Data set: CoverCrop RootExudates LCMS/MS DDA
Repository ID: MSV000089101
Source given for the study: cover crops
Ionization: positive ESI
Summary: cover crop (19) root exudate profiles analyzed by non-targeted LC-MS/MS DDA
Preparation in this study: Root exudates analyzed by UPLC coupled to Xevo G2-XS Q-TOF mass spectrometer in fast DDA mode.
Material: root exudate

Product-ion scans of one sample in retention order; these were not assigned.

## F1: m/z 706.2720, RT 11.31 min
129.056:4 301.169:6 323.182:4 385.168:3 392.209:4 454.104:4 461.141:4 469.152:3 474.077:3 487.215:5 491.156:100 492.150:28 492.170:19 545.198:4 578.181:3 580.294:4 595.717:5 621.212:5 625.405:3 649.145:5 666.206:4 676.336:8

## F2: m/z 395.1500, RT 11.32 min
60.085:100 95.088:44 97.100:40 111.075:38 146.058:40 164.878:45 182.890:44 185.048:38 189.163:42 190.013:42 190.076:40 205.165:93 209.155:44 214.071:40 229.130:40 287.707:40 291.188:60 293.003:42 293.106:40 315.214:44 353.363:44 355.206:45

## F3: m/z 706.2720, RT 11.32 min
117.063:2 160.074:7 300.126:3 301.112:2 322.145:2 370.192:3 412.214:2 429.116:8 439.071:3 444.238:3 457.207:3 460.140:5 461.138:3 461.153:4 491.154:100 492.156:27 515.181:6 517.658:5 545.216:4 547.207:4 562.930:2 706.267:3

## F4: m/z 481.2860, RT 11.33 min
89.042:80 109.099:41 122.109:38 160.076:69 161.087:39 198.224:39 201.105:74 224.142:39 258.117:38 260.121:46 263.174:38 272.232:100 292.162:48 301.142:75 306.214:95 306.228:44 313.238:69 395.187:51 407.305:66 438.292:87 446.366:46 463.200:39

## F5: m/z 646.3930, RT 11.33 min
135.123:49 145.055:33 220.120:43 237.176:32 273.112:64 288.124:41 340.194:35 355.086:100 358.761:35 369.283:41 430.209:35 500.268:44 555.136:36 555.184:41 584.366:71 585.292:33 604.720:47 607.806:55 615.254:95 616.253:59 630.471:44 640.358:33

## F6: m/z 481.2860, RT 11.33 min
85.106:50 89.062:100 125.045:78 133.105:42 139.008:39 141.139:45 157.066:38 158.108:38 160.079:41 217.167:73 241.224:67 254.197:59 274.111:42 306.235:83 344.237:97 348.700:39 361.048:42 413.275:44 422.303:53 432.237:58 441.297:81 449.110:45

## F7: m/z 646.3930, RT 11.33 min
128.054:10 130.068:11 134.089:11 135.062:10 146.089:10 173.132:13 353.228:7 361.276:8 367.144:7 400.203:7 406.204:11 419.213:15 428.185:8 432.865:7 441.154:15 521.325:9 554.177:9 605.406:10 624.396:7 634.775:8 637.809:7 646.394:100

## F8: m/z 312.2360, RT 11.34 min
95.094:22 98.988:22 99.971:19 152.984:23 171.098:20 176.108:25 177.163:19 199.136:19 210.129:33 214.074:44 226.156:20 227.163:22 243.156:21 253.850:20 254.197:45 269.094:20 270.217:19 294.220:68 294.231:26 295.224:64 295.243:37 312.233:100

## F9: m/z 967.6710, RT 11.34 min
92.861:75 155.065:43 160.084:38 241.150:32 283.149:35 319.141:35 418.444:41 463.192:58 466.182:90 477.219:35 516.204:41 581.272:36 607.744:100 721.779:59 750.236:43 780.200:35 800.893:39 840.805:36 850.894:38 936.410:64 936.439:43 937.504:49

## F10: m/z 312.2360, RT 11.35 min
83.037:21 95.091:36 118.944:25 119.086:21 124.115:21 135.095:45 150.069:47 185.120:29 197.130:21 212.151:83 221.113:24 226.106:21 227.175:39 228.168:21 239.170:22 249.091:28 254.195:69 294.215:100 294.231:93 295.232:42 297.147:27 312.239:43

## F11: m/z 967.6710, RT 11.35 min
127.964:31 180.112:29 184.137:89 201.021:29 268.131:33 292.146:36 413.183:33 486.160:32 502.160:42 539.275:29 548.820:35 698.809:29 711.324:43 722.515:53 802.639:32 906.394:47 908.492:35 909.418:35 923.190:83 930.437:82 941.472:100 950.531:35

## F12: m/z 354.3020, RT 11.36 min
69.076:31 95.083:46 119.086:27 121.101:41 133.102:99 143.087:49 147.050:26 147.122:56 149.057:29 149.139:57 177.163:31 191.182:37 197.140:30 212.079:69 227.093:48 239.160:29 253.154:47 254.867:100 270.221:30 319.300:35 338.186:48 338.223:60

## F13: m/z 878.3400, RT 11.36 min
160.079:2 402.164:2 482.254:2 541.180:2 572.208:3 588.245:3 655.216:2 656.230:7 657.241:3 687.240:100 688.235:34 688.279:7 689.257:2 717.234:2 717.258:7 718.259:16 718.292:2 719.264:7 781.529:2 820.620:3 839.396:2 878.338:70

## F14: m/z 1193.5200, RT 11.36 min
347.165:55 358.232:43 367.142:47 559.240:53 583.323:94 595.805:53 625.775:49 682.411:45 777.894:60 790.385:60 891.608:62 969.425:100 983.681:79 1005.783:70 1008.299:49 1039.534:51 1043.414:66 1057.278:64 1061.112:64 1112.101:53 1137.222:49 1155.070:45

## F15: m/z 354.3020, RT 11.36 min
93.075:34 97.103:49 109.102:33 135.118:50 137.061:28 148.079:29 157.111:30 177.168:100 210.083:25 213.020:29 213.089:29 217.126:30 220.001:25 224.152:36 226.888:56 238.086:68 239.097:52 254.862:56 254.877:34 277.170:26 298.093:43 301.297:37

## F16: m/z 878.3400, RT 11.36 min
388.303:1 588.240:4 639.218:1 655.230:1 656.214:3 656.233:2 658.234:1 687.242:100 688.247:43 689.285:1 717.227:1 717.245:5 717.280:1 718.260:21 719.249:2 719.266:5 719.308:1 765.403:1 816.248:1 847.318:2 848.319:2 878.337:65

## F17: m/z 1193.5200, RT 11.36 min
525.323:7 563.383:7 622.039:8 671.235:10 693.761:6 709.356:7 714.276:7 736.286:7 765.342:7 829.626:8 861.273:8 864.289:9 875.533:8 918.574:11 948.520:11 992.600:7 997.408:8 1037.937:10 1130.504:8 1158.852:13 1177.002:8 1193.504:100

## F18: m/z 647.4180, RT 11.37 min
145.057:8 157.133:8 294.182:9 337.094:9 401.093:9 466.261:9 466.351:8 468.140:7 487.100:9 564.018:11 565.294:15 566.037:14 570.174:8 585.194:7 585.276:8 602.260:8 606.336:8 608.311:8 610.402:7 614.396:20 618.137:10 647.423:100

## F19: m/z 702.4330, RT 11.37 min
99.050:30 130.099:41 174.093:24 225.082:28 253.148:52 265.109:31 296.084:25 300.113:27 315.660:100 334.015:31 367.264:27 371.174:34 378.288:32 398.193:29 405.163:38 457.007:25 526.309:27 561.266:24 641.248:49 672.314:33 673.810:24 685.890:34

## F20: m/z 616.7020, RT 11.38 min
184.076:47 222.156:61 247.145:39 251.100:61 272.178:56 295.212:46 301.081:41 310.161:61 346.162:100 387.239:42 406.269:86 426.199:73 456.117:44 456.196:44 488.817:51 491.328:42 497.305:41 516.713:44 517.313:46 519.326:63 574.256:47 599.434:56

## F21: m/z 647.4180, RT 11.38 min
59.052:39 110.098:41 160.078:90 165.111:29 186.122:29 225.142:29 238.114:62 249.154:41 293.202:34 355.168:32 359.242:36 364.197:40 398.670:60 426.098:38 431.750:53 443.190:33 461.119:36 487.282:30 538.283:32 588.208:33 617.261:100 620.496:30

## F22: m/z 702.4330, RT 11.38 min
133.083:5 157.109:3 229.032:3 255.136:3 258.124:3 274.092:3 275.231:3 283.164:3 296.261:4 323.205:3 337.224:3 423.156:3 439.955:3 453.790:3 491.116:3 495.167:3 503.321:10 583.891:3 640.227:4 671.476:6 672.356:4 702.443:100

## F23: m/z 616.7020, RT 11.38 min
117.090:100 121.103:37 135.085:37 160.075:70 161.139:37 237.063:39 300.149:98 340.081:39 340.221:37 394.251:37 413.241:37 427.220:36 457.176:52 464.181:37 475.368:45 485.980:42 530.224:75 555.287:98 557.245:49 584.176:54 587.211:55 590.188:40

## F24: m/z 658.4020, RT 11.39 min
101.066:61 133.083:66 144.083:42 177.125:84 227.144:57 253.153:42 257.109:69 371.147:66 383.138:47 397.158:43 415.243:48 446.180:61 460.298:44 468.212:48 547.549:44 569.035:48 579.196:100 582.238:74 596.258:42 602.841:58 628.251:64 641.505:43

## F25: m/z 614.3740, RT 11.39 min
57.038:66 108.053:30 133.089:71 170.059:28 174.127:34 246.946:32 273.191:47 321.159:29 362.326:49 379.106:44 415.249:35 417.247:68 422.178:31 470.320:37 473.332:49 482.291:39 496.274:31 536.176:29 585.399:100 591.362:39 592.370:33 598.448:51

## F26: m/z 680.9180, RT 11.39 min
122.059:61 147.055:59 190.125:47 233.155:45 276.153:71 281.124:55 317.305:59 319.151:63 344.157:63 377.088:45 400.305:49 419.366:82 462.169:51 468.261:69 489.142:55 592.342:57 615.370:76 620.331:65 640.315:49 668.456:47 673.385:100 679.208:57

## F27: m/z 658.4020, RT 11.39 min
89.061:8 133.089:5 160.065:4 183.178:5 256.100:3 257.108:3 358.023:3 375.232:3 427.687:4 433.196:5 439.317:6 486.168:3 515.256:3 555.318:3 572.144:3 600.892:3 627.391:3 628.319:3 641.311:3 643.207:3 646.531:3 658.406:100

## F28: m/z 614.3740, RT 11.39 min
111.052:78 115.074:61 133.089:65 160.077:85 167.919:57 192.146:54 205.195:52 209.050:52 213.090:52 230.155:61 274.118:70 281.099:52 303.189:78 326.106:54 415.259:50 433.893:52 453.001:76 454.269:52 481.816:100 546.260:50 553.298:72 597.312:50

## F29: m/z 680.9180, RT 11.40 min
165.093:45 299.263:45 351.882:51 361.908:47 377.277:55 415.183:45 422.142:53 424.388:77 450.234:45 460.146:100 467.237:45 488.203:45 492.261:51 511.771:83 521.164:74 541.281:85 563.813:51 618.465:53 641.255:68 649.384:77 663.268:47 664.269:47

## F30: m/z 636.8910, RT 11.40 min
137.117:100 160.067:29 233.954:32 262.847:29 272.135:30 289.082:29 319.223:29 367.077:30 419.189:29 422.119:29 427.177:37 453.221:28 503.216:28 510.039:29 532.135:41 551.329:67 556.268:29 557.387:50 574.195:28 607.235:60 609.389:50 614.429:45
